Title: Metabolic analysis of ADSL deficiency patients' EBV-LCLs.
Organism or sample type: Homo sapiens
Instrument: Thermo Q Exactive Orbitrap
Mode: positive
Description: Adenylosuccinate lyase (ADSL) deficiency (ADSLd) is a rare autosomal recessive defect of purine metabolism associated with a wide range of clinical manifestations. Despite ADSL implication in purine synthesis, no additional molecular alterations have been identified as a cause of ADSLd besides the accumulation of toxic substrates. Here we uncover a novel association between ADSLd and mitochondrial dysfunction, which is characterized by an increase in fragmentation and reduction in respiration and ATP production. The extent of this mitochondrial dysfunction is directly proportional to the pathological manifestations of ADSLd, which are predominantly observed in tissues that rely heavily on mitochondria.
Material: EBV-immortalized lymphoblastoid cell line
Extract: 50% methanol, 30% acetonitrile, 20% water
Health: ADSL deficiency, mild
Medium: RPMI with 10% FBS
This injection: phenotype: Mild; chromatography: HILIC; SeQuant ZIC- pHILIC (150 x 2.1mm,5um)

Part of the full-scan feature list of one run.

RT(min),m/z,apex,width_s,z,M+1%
0.51,83.060,6.2e6,16,-,-
0.56,101.071,9.9e6,15,-,-
0.56,171.113,7.5e6,11,-,-
0.56,166.097,5.8e6,11,-,-
0.56,88.076,1.2e6,30,-,-
0.58,143.082,4.8e6,44,-,-
0.58,125.071,2.9e6,43,-,-
0.58,146.980,1.5e6,38,-,-
1.00,101.071,1.0e7,19,-,-
1.00,88.076,1.1e6,13,-,-
1.04,166.097,5.7e6,11,-,-
1.04,114.091,1.1e6,15,-,-
1.06,144.982,3.5e6,70,1,5
1.13,83.060,4.8e6,6,-,-
1.23,790.561,3.4e6,6,1,47
1.23,836.544,2.1e6,8,1,51
1.25,838.558,2.5e6,9,1,48
1.25,814.560,1.2e6,8,1,49
1.25,84.507,1.0e6,5,-,-
1.27,680.480,2.4e6,10,1,46
1.27,674.462,2.3e6,10,1,49
1.27,538.519,1.2e6,10,1,45
1.29,610.184,2.3e6,10,1,63
1.29,750.541,2.2e6,14,1,48
1.29,748.525,2.1e6,14,1,60
1.29,770.566,1.9e6,16,-,-
1.29,776.554,1.3e6,11,1,51
1.29,764.522,1.2e6,13,1,47
1.32,786.600,5.0e7,16,1,46
1.32,788.614,2.2e7,18,1,44
1.32,808.584,1.5e7,16,1,50
1.32,784.584,1.5e7,16,1,49
1.32,782.568,1.4e7,16,1,50
1.32,812.614,9.6e6,16,1,48
1.32,806.568,8.8e6,15,1,53
1.32,834.599,7.7e6,14,1,56
1.32,832.584,4.9e6,14,1,54
1.32,768.552,4.2e6,15,1,49
1.32,746.605,3.2e6,19,1,49
1.32,792.552,3.0e6,14,1,50
1.32,744.553,2.9e6,18,1,49
1.32,780.552,2.8e6,16,1,58
1.32,724.527,2.4e6,13,1,37
1.32,838.629,2.3e6,15,1,44
1.32,794.566,2.2e6,16,1,44
1.32,800.615,2.1e6,16,1,46
1.32,766.536,1.8e6,14,1,49
1.32,813.681,1.7e6,23,-,-
1.32,536.165,1.5e6,8,1,51
1.32,796.582,1.4e6,15,1,50
1.32,752.557,1.2e6,18,1,47
1.32,84.620,1.1e6,16,-,-
1.32,860.615,1.1e6,14,1,35
1.32,820.619,1.1e6,15,-,-
1.32,716.558,1.0e6,15,-,-
1.32,87.400,1.0e6,16,-,-
1.34,760.584,1.2e8,17,1,47
1.34,734.568,2.4e7,17,1,41
1.34,758.569,2.4e7,17,1,49
1.34,810.599,1.7e7,15,1,45
1.34,391.284,1.5e7,14,1,26
1.34,746.568,8.9e6,17,1,42
1.34,774.599,5.4e6,18,1,46
1.34,836.614,5.3e6,15,1,50
1.34,772.584,4.9e6,15,1,44
1.34,814.630,4.0e6,18,1,46
1.34,718.573,2.4e6,19,1,56
1.34,794.604,2.4e6,15,1,58
1.34,792.589,2.2e6,14,1,51
1.34,768.589,1.6e6,18,1,59
1.34,798.599,1.4e6,16,1,51
1.34,757.556,1.3e6,17,-,-
1.34,766.572,1.3e6,19,1,55
1.34,720.588,1.2e6,18,-,-
1.34,744.589,1.1e6,18,1,66
1.36,732.553,4.5e7,17,1,45
1.36,706.538,1.9e7,17,1,43
1.36,730.538,6.4e6,15,1,45
1.36,84.509,3.2e6,15,-,-
1.36,720.552,3.2e6,17,1,48
1.36,84.508,2.5e6,16,-,-
1.36,434.311,1.2e6,13,1,26
1.38,378.248,2.2e7,11,1,21
1.38,361.222,2.1e7,11,1,19
1.38,704.523,3.7e6,17,1,44
1.38,383.204,2.9e6,13,1,18
1.38,718.537,2.8e6,16,1,47
1.38,149.023,2.2e6,20,-,-
1.38,678.506,1.7e6,14,1,39
1.38,259.154,1.1e6,13,-,-
1.40,393.286,5.2e7,11,1,23
1.40,703.574,1.7e7,19,1,44
1.40,376.259,8.7e6,13,1,27
1.40,756.553,2.6e6,18,-,-
1.40,392.265,1.1e6,13,1,40
1.40,692.523,1.0e6,15,1,37
1.42,279.159,2.0e6,13,1,20
1.42,701.557,1.6e6,13,1,33
1.42,267.172,1.3e6,10,1,15
1.44,341.196,2.2e6,11,1,22
1.44,675.543,1.5e6,14,-,-
1.44,404.207,1.4e6,10,1,25
1.44,419.240,1.1e6,14,1,33
1.46,414.285,1.0e7,11,1,24
1.46,397.258,2.3e6,13,1,25
1.48,335.106,5.5e6,8,1,17
1.48,160.043,2.3e6,8,-,-
1.48,352.132,1.2e6,8,-,-
1.48,522.355,1.1e6,13,-,-
1.48,228.196,1.1e6,10,-,-
1.48,176.070,1.1e6,6,-,-
1.50,524.371,1.6e6,13,1,33
1.50,207.159,1.4e6,9,-,-
1.55,496.340,3.0e6,11,1,23
1.55,244.191,2.0e6,6,-,-
1.55,226.180,1.1e6,8,-,-
1.57,388.254,1.4e6,6,-,-
1.57,179.128,1.4e6,6,-,-
1.57,432.280,1.2e6,8,1,19
1.57,290.160,1.2e6,8,-,-
1.59,226.144,3.2e6,8,1,14
1.59,344.228,2.0e6,6,-,-
1.59,172.133,1.3e6,9,-,-
1.61,343.295,2.2e6,6,1,18
1.63,166.097,5.1e6,19,-,-
1.63,239.139,5.1e6,8,1,14
1.63,146.117,4.6e6,6,1,6
1.63,302.196,3.5e6,6,-,-
1.63,239.148,2.1e6,5,-,-
1.63,300.201,1.9e6,6,-,-
1.63,256.175,1.4e6,4,-,-
1.65,189.113,9.2e6,10,1,11
1.65,247.166,4.5e6,5,1,14
1.65,195.123,2.6e6,5,-,-
1.65,170.117,1.9e6,5,1,15
1.65,155.081,1.3e6,8,-,-
1.65,372.186,1.1e6,5,-,-
1.65,186.112,1.1e6,8,-,-
1.65,188.128,1.1e6,5,-,-
1.70,101.071,1.2e7,24,1,5
1.70,124.087,1.1e7,13,1,6
1.70,104.071,9.4e6,29,1,5
1.70,190.107,7.9e6,18,1,8
1.70,271.074,1.6e6,9,1,13
1.72,212.095,6.8e7,24,1,8
1.72,171.113,2.1e7,21,1,9
1.72,172.097,7.4e6,21,-,-
1.72,194.084,6.7e6,23,1,9
1.72,125.071,3.8e6,14,1,8
1.72,246.170,2.7e6,8,1,12
1.72,148.097,1.5e6,47,-,-
1.72,141.113,1.3e6,31,-,-
1.72,139.018,1.3e6,10,-,-
1.72,189.123,1.1e6,28,-,-
1.74,220.118,7.0e6,9,1,9
1.82,232.154,1.0e7,10,1,13
1.84,369.351,3.3e6,21,1,28
1.86,234.077,6.7e6,30,1,8
2.20,185.128,2.6e6,29,1,10
2.24,172.097,1.3e7,16,1,11
2.26,166.097,5.1e6,21,-,-
2.28,144.982,7.6e6,183,1,5
2.28,143.081,3.7e6,5,-,-
2.28,114.091,3.7e6,24,1,7
2.28,160.076,1.7e6,24,1,10
2.28,195.123,1.2e6,25,1,10
2.28,155.081,1.2e6,12,1,8
2.28,138.091,1.1e6,13,1,11
2.28,130.086,1.1e6,13,1,11
2.30,232.154,6.6e6,13,1,13
2.30,151.096,2.4e6,13,1,7
2.30,220.118,2.1e6,14,1,8
2.30,218.138,1.5e6,28,1,10
2.30,246.170,1.1e6,15,1,16
2.34,128.953,1.9e6,39,-,-
2.39,143.081,3.3e6,5,-,-
2.39,146.980,2.6e6,5,-,-
2.47,104.107,2.8e6,11,1,5
2.51,88.076,1.7e6,50,1,6
2.53,166.097,1.1e7,14,1,9
2.53,143.081,6.6e6,16,1,7
2.53,207.124,2.3e6,131,1,10
2.53,233.915,1.2e6,14,-,-
2.55,189.113,1.6e7,13,1,10
2.55,146.980,3.2e6,18,-,-
2.55,302.196,1.5e6,6,-,-
2.55,225.135,1.5e6,6,-,-
2.55,230.140,1.3e6,14,1,14
2.55,235.913,1.2e6,13,-,-
2.55,102.091,1.2e6,13,-,-
2.57,124.087,6.0e7,5,1,6
2.57,101.071,2.4e7,4,1,6
2.57,202.180,2.2e7,5,1,12
2.57,247.166,1.2e7,5,1,13
2.57,239.139,8.3e6,8,1,13
2.57,83.060,7.6e6,99,-,-
2.57,229.155,2.6e6,5,-,-
2.57,231.124,2.2e6,8,1,14
2.57,86.096,1.5e6,11,-,-
2.57,261.121,1.5e6,8,1,8
